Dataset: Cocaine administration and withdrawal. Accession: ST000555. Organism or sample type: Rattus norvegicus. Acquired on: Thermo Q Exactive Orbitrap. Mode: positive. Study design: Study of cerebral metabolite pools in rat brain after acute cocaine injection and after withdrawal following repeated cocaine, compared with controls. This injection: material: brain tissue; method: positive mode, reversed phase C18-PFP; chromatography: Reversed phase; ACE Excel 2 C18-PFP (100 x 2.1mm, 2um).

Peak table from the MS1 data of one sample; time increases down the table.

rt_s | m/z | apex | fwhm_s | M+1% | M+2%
115 | 384.1 | 3.2e4 | 2 | - | -
115 | 245.2 | 3.2e4 | 2 | - | -
115 | 455.5 | 4.2e4 | 3 | - | -
116 | 478.9 | 7.9e4 | 2 | - | -
116 | 221.1 | 6.0e4 | 3 | - | -
116 | 436.2 | 5.5e4 | 2 | - | -
116 | 404.1 | 3.7e4 | 4 | 42 | 22
116 | 418.1 | 9.8e4 | 2 | 31 | -
117 | 257.1 | 1.2e5 | 2 | - | -
117 | 428.6 | 8.4e4 | 2 | 25 | -
117 | 384.9 | 6.7e4 | 2 | - | -
117 | 315.2 | 2.9e4 | 2 | - | -
117 | 352.1 | 1.3e5 | 5 | - | -
117 | 551.0 | 5.9e4 | 3 | 32 | -
117 | 80.3 | 3.4e4 | 8 | 13 | -
117 | 293.3 | 3.1e4 | 3 | - | -
117 | 389.1 | 1.1e5 | 2 | 17 | -
117 | 353.1 | 7.3e4 | 2 | - | -
117 | 528.6 | 4.9e4 | 2 | - | -
117 | 209.2 | 4.4e4 | 14 | - | -
118 | 210.1 | 1.1e5 | 2 | - | -
118 | 343.1 | 7.6e4 | 3 | 12 | -
118 | 227.0 | 7.2e4 | 2 | - | -
118 | 519.4 | 5.7e4 | 4 | - | -
118 | 503.9 | 5.3e4 | 2 | 38 | 19
118 | 513.8 | 3.2e4 | 2 | - | -
118 | 549.0 | 2.9e4 | 3 | - | -
118 | 382.2 | 1.1e5 | 2 | 21 | -
118 | 787.8 | 8.6e4 | 2 | 48 | -
118 | 536.9 | 4.5e4 | 2 | 56 | 24
118 | 226.2 | 4.4e4 | 2 | - | -
118 | 536.1 | 3.3e4 | 3 | - | -
119 | 212.1 | 1.0e5 | 5 | - | -
119 | 189.1 | 7.2e4 | 2 | - | -
119 | 501.2 | 4.9e4 | 2 | 24 | -
119 | 449.1 | 3.8e4 | 4 | 41 | -
119 | 682.0 | 3.3e4 | 2 | - | -
119 | 219.1 | 3.1e4 | 3 | - | -
119 | 499.1 | 2.9e4 | 3 | 37 | -
119 | 249.3 | 9.4e4 | 8 | - | -
119 | 234.1 | 5.0e4 | 2 | - | -
119 | 445.9 | 4.7e4 | 2 | - | -
119 | 176.1 | 3.8e4 | 2 | - | -
119 | 95.1 | 3.4e4 | 6 | - | -
119 | 149.1 | 2.9e4 | 18 | - | -
120 | 150.1 | 1.4e5 | 2 | - | -
120 | 434.4 | 4.6e4 | 2 | - | -
120 | 165.0 | 4.4e4 | 3 | - | -
120 | 148.1 | 3.9e4 | 9 | - | -
120 | 342.0 | 3.1e4 | 3 | - | -
120 | 223.2 | 8.6e4 | 2 | - | -
120 | 532.3 | 4.1e4 | 2 | 26 | -
120 | 524.9 | 3.0e4 | 2 | - | -
121 | 593.7 | 1.2e5 | 2 | 39 | -
121 | 438.1 | 8.4e4 | 2 | - | -
121 | 361.3 | 3.2e4 | 3 | 36 | -
122 | 594.0 | 9.6e4 | 3 | 48 | -
122 | 439.8 | 6.7e4 | 2 | - | -
122 | 492.1 | 6.6e4 | 3 | 27 | -
122 | 601.7 | 6.1e4 | 2 | 36 | 8
122 | 242.1 | 5.2e4 | 3 | 21 | -
122 | 319.1 | 4.0e4 | 3 | - | -
122 | 460.3 | 2.9e4 | 3 | - | -
122 | 437.5 | 2.9e4 | 4 | - | -
122 | 238.2 | 5.3e4 | 2 | - | -
122 | 519.9 | 1.0e5 | 2 | 30 | -
122 | 184.1 | 4.7e4 | 2 | - | -
123 | 576.9 | 3.9e4 | 2 | - | -
123 | 536.8 | 3.6e4 | 2 | - | -
123 | 623.3 | 3.4e4 | 2 | - | -
123 | 373.1 | 3.0e4 | 4 | - | -
123 | 357.4 | 1.4e5 | 2 | - | -
123 | 386.1 | 1.2e5 | 2 | - | -
123 | 257.1 | 9.0e4 | 2 | - | -
123 | 380.3 | 6.3e4 | 2 | - | -
123 | 545.7 | 5.2e4 | 2 | - | -
123 | 203.1 | 3.7e4 | 3 | - | -
123 | 756.6 | 3.4e4 | 4 | - | -
123 | 409.8 | 3.4e4 | 4 | - | -
124 | 698.8 | 4.8e4 | 2 | - | -
124 | 232.1 | 6.6e4 | 2 | - | -
124 | 428.0 | 6.0e4 | 2 | - | -
124 | 201.1 | 5.9e4 | 2 | - | -
124 | 665.9 | 4.1e4 | 2 | 36 | 24
124 | 264.1 | 4.0e4 | 2 | - | -
124 | 315.1 | 3.6e4 | 4 | - | -
124 | 233.1 | 3.2e4 | 3 | - | -
124 | 526.6 | 3.1e4 | 2 | - | -
125 | 420.0 | 9.2e4 | 2 | 11 | -
125 | 628.8 | 3.6e4 | 3 | - | -
125 | 419.0 | 1.3e5 | 3 | - | -
125 | 229.0 | 1.2e5 | 2 | 25 | 26
125 | 447.9 | 7.2e4 | 2 | - | -
125 | 627.5 | 5.6e4 | 3 | - | -
125 | 213.0 | 5.0e4 | 3 | - | -
125 | 293.5 | 4.6e4 | 2 | - | -
125 | 458.0 | 3.0e4 | 2 | - | -
126 | 429.1 | 3.0e4 | 3 | - | -
126 | 290.2 | 2.9e4 | 4 | - | -
126 | 524.3 | 2.9e4 | 2 | - | -
